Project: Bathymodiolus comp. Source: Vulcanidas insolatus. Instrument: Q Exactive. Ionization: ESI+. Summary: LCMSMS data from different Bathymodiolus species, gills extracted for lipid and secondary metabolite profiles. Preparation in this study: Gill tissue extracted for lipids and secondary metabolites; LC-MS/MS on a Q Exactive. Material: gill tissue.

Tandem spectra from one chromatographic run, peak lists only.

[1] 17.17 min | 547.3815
m_z <- c(325.0730, 296.7769, 274.8722, 241.8598, 220.9356, 210.9869, 209.1076, 170.8594, 155.8536, 101.0915, 89.0599)
I <- c(568, 602, 999, 564, 682, 588, 579, 741, 576, 520, 895)

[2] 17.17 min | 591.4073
m_z <- c(591.4122, 497.1053, 453.1138, 412.3793, 300.8901, 235.1422, 139.0156, 89.0601, 81.0707)
I <- c(999, 119, 30, 17, 19, 17, 40, 31, 17)

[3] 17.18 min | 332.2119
m_z <- c(332.2124, 322.8388, 304.8647, 303.8673, 302.8669, 286.8543, 285.8572, 271.2729, 270.2698, 269.2669, 268.2631, 260.8746, 259.8779, 258.8774, 242.8644, 240.2693, 176.9896, 174.9393, 100.9885, 98.9846, 91.0546, 66.8907)
I <- c(999, 24, 327, 104, 23, 94, 32, 77, 893, 269, 102, 268, 86, 31, 34, 25, 40, 21, 23, 501, 28, 38)

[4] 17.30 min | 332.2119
m_z <- c(332.2123, 304.8643, 303.8680, 302.8666, 286.8545, 285.8568, 271.2731, 270.2700, 269.2668, 268.2632, 260.8748, 259.8779, 258.8772, 242.8637, 240.2683, 180.8635, 176.9890, 117.0700, 100.9886, 98.9846, 91.0546)
I <- c(999, 377, 129, 41, 124, 34, 100, 965, 289, 122, 350, 113, 36, 50, 34, 21, 44, 61, 24, 527, 34)

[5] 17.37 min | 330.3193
m_z <- c(330.3179, 302.8672, 284.8559, 270.2699, 269.2667, 268.2635, 258.8773, 176.9891, 98.9846, 85.0891)
I <- c(24, 50, 15, 24, 622, 999, 44, 13, 162, 11)

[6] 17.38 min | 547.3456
m_z <- c(547.3508, 502.0547, 312.1507, 291.2680, 291.2337, 274.8722, 155.9628, 69.0703)
I <- c(999, 20, 19, 21, 20, 34, 20, 18)

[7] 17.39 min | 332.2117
m_z <- c(332.2123, 322.8389, 304.8645, 303.8674, 302.8664, 286.8538, 285.8555, 271.2721, 270.2699, 269.2667, 268.2634, 260.8747, 259.8780, 258.8779, 256.1302, 242.8636, 240.2694, 180.8635, 176.9890, 174.9925, 174.9395, 100.9886, 98.9846, 91.0547, 66.8951, 66.8911)
I <- c(999, 24, 358, 124, 23, 110, 36, 82, 918, 271, 89, 343, 89, 37, 24, 41, 28, 18, 38, 21, 22, 21, 487, 27, 26, 16)

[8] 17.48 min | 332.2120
m_z <- c(332.2124, 322.8389, 304.8646, 303.8671, 302.8658, 286.8539, 285.8565, 271.2715, 270.2699, 269.2668, 268.2635, 260.8748, 259.8778, 258.8771, 256.1308, 242.8648, 240.2684, 180.8639, 176.9892, 174.9396, 100.9888, 98.9846, 91.0548, 69.0707, 66.9182, 66.9144)
I <- c(999, 29, 378, 126, 18, 90, 35, 82, 872, 251, 96, 311, 95, 45, 19, 41, 24, 19, 44, 18, 19, 445, 27, 17, 18, 21)

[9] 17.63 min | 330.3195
m_z <- c(330.3184, 302.8671, 301.8701, 284.8554, 270.2704, 269.2667, 268.2634, 258.8772, 176.9890, 98.9846)
I <- c(24, 51, 11, 10, 23, 594, 999, 37, 12, 157)

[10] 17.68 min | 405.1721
m_z <- c(387.1618, 361.1376, 343.1840, 336.8039, 332.1383, 331.1353, 329.1200, 327.1042, 325.2715, 325.1717, 313.1252, 283.1149, 281.1467, 239.0371, 227.0366, 211.0057, 209.0264, 207.0112, 203.0516, 196.9898, 183.0107, 168.9944, 164.9997, 154.9793, 90.9482, 80.0500, 72.9376, 69.0705)
I <- c(37, 58, 95, 19, 244, 999, 127, 20, 37, 83, 18, 46, 19, 43, 38, 37, 39, 20, 36, 37, 35, 31, 20, 18, 32, 20, 38, 18)

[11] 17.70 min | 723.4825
m_z <- c(723.4885, 703.4061, 473.7183, 398.1433, 373.2350, 203.0131, 173.0269, 126.9425)
I <- c(999, 33, 35, 30, 41, 31, 28, 34)

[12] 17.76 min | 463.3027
m_z <- c(463.3034, 417.1801, 354.7944, 343.1252, 342.7968, 334.3701, 325.1155, 185.1150, 86.0601, 85.0291, 59.0501, 57.0707)
I <- c(999, 12, 35, 24, 15, 11, 22, 21, 11, 23, 11, 14)

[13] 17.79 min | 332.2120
m_z <- c(332.2126, 322.8387, 304.8646, 303.8672, 302.8678, 286.8538, 285.8562, 271.2733, 270.2699, 269.2668, 268.2636, 260.8749, 259.8779, 258.8770, 242.8642, 180.8643, 176.9888, 100.9886, 98.9846, 95.0859, 91.0547, 81.0704, 66.9454)
I <- c(999, 25, 381, 116, 22, 105, 40, 90, 825, 225, 100, 308, 98, 41, 52, 18, 42, 18, 423, 22, 37, 22, 40)

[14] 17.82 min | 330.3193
m_z <- c(330.3181, 302.8672, 301.8697, 284.8553, 270.2699, 269.2668, 268.2635, 258.8773, 176.9890, 98.9847)
I <- c(24, 50, 11, 13, 26, 621, 999, 39, 11, 148)

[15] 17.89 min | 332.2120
m_z <- c(332.2124, 322.8390, 304.8648, 303.8669, 302.8667, 286.8544, 285.8555, 271.2724, 270.2700, 269.2669, 268.2633, 260.8747, 259.8778, 258.8776, 242.8636, 240.2690, 176.9888, 98.9847, 91.0546)
I <- c(999, 37, 353, 123, 34, 101, 37, 69, 804, 205, 96, 301, 95, 33, 50, 20, 42, 447, 25)

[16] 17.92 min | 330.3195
m_z <- c(330.3174, 302.8667, 301.8698, 284.8562, 270.2699, 269.2668, 268.2634, 258.8772, 176.9893, 98.9846, 85.0893)
I <- c(24, 53, 14, 15, 25, 621, 999, 43, 12, 159, 10)

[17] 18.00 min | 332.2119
m_z <- c(332.2123, 322.8381, 304.8647, 303.8676, 302.8670, 286.8539, 285.8574, 271.2727, 270.2698, 269.2668, 268.2638, 260.8748, 259.8771, 258.8764, 242.8633, 240.2682, 180.8637, 176.9887, 174.9391, 98.9846, 91.0546, 59.0498)
I <- c(999, 32, 367, 115, 19, 89, 38, 85, 851, 237, 92, 302, 86, 29, 37, 21, 17, 47, 20, 478, 17, 18)

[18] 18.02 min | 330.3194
m_z <- c(330.3177, 302.8668, 284.8556, 270.2696, 269.2667, 268.2633, 258.8775, 176.9889, 98.9846, 85.0892)
I <- c(21, 45, 12, 25, 660, 999, 35, 12, 176, 10)

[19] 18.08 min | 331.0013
m_z <- c(302.8668, 284.8561, 270.2697, 269.2668, 268.2634, 258.8769, 240.8668, 176.9894, 174.9917, 98.9846)
I <- c(101, 30, 109, 999, 135, 77, 16, 22, 14, 303)

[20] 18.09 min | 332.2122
m_z <- c(332.2126, 322.8379, 304.8647, 303.8671, 302.8659, 286.8542, 285.8565, 271.2726, 270.2699, 269.2668, 268.2634, 260.8749, 259.8785, 258.8769, 242.8631, 240.2680, 180.8637, 176.9890, 100.9885, 98.9846, 91.0548)
I <- c(999, 26, 352, 107, 25, 105, 19, 98, 889, 235, 104, 310, 85, 35, 42, 25, 23, 44, 32, 486, 34)

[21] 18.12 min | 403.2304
m_z <- c(403.2300, 359.1365, 345.1875, 341.1843, 334.8056, 331.2102, 323.1734, 313.1988, 298.8723, 287.1470, 284.2669, 283.2631, 266.8957, 252.8816, 229.1028, 219.1745, 185.0812, 157.0133, 149.0587, 133.0862, 129.0183, 128.9707, 109.1017, 97.1016, 89.0604, 83.0861, 71.0861, 57.0706)
I <- c(999, 69, 18, 58, 12, 51, 54, 48, 10, 9, 123, 479, 8, 10, 30, 10, 91, 63, 7, 8, 70, 10, 10, 11, 12, 14, 12, 17)

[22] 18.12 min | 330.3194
m_z <- c(330.3181, 302.8671, 301.8704, 284.8559, 270.2696, 269.2668, 268.2635, 258.8773, 176.9893, 98.9846, 85.0891)
I <- c(26, 67, 13, 17, 39, 793, 999, 53, 14, 204, 10)

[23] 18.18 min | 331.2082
m_z <- c(331.2089, 303.8671, 302.8671, 284.8561, 270.2698, 269.2668, 268.2634, 259.8770, 258.8770, 240.8662, 176.9892, 174.9923, 100.9887, 98.9846)
I <- c(726, 13, 122, 35, 141, 999, 149, 10, 104, 15, 27, 11, 11, 371)

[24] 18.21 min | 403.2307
m_z <- c(403.2295, 359.1366, 345.1877, 343.2097, 341.1835, 331.2090, 323.1735, 313.1971, 298.8705, 287.1469, 284.2667, 283.2633, 273.1645, 255.1562, 252.8803, 229.1044, 185.0807, 181.0860, 157.0129, 129.0271, 129.0185, 95.0860, 89.0600, 71.0862, 69.0706, 66.9558, 66.9520, 57.0706)
I <- c(999, 68, 12, 12, 37, 50, 51, 41, 14, 14, 146, 451, 11, 15, 16, 18, 74, 11, 58, 15, 91, 11, 15, 12, 12, 39, 30, 18)

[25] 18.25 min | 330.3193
m_z <- c(330.3183, 302.8670, 301.8708, 284.8570, 270.2699, 269.2668, 268.2635, 258.8773, 176.9894, 98.9846)
I <- c(27, 54, 10, 14, 29, 664, 999, 47, 15, 169)

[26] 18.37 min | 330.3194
m_z <- c(330.3177, 302.8669, 301.8696, 284.8557, 270.2701, 269.2668, 268.2635, 258.8772, 176.9892, 174.9921, 98.9846, 85.0893)
I <- c(27, 68, 12, 18, 37, 822, 999, 53, 16, 11, 196, 10)

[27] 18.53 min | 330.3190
m_z <- c(330.3180, 302.8667, 284.8562, 270.2700, 269.2667, 268.2634, 258.8773, 176.9892, 98.9846)
I <- c(23, 51, 14, 26, 659, 999, 49, 12, 159)

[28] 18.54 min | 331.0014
m_z <- c(302.8670, 284.8556, 270.2700, 269.2667, 268.2634, 258.8773, 240.8666, 176.9892, 174.9922, 98.9846)
I <- c(91, 24, 100, 999, 145, 75, 10, 24, 16, 334)

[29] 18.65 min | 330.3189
m_z <- c(330.3185, 302.8667, 301.8691, 284.8559, 270.2697, 269.2666, 268.2633, 258.8769, 257.8806, 176.9890, 174.9919, 98.9846)
I <- c(26, 62, 12, 18, 33, 737, 999, 48, 11, 13, 11, 206)

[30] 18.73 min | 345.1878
m_z <- c(345.1884, 336.8025, 318.0338, 301.0780, 287.1464, 285.2611, 284.2583, 283.2457, 276.8697, 273.8864, 273.1674, 272.8738, 266.2479, 255.1568, 229.1042, 213.9781, 210.8729, 133.0862, 118.0862, 104.1076, 98.9844, 95.0860, 89.0600, 83.0860, 81.0703, 69.0706, 60.0450, 57.0706)
I <- c(999, 11, 11, 10, 53, 54, 934, 77, 11, 13, 41, 14, 74, 66, 12, 10, 23, 12, 11, 10, 14, 30, 27, 10, 14, 10, 10, 10)
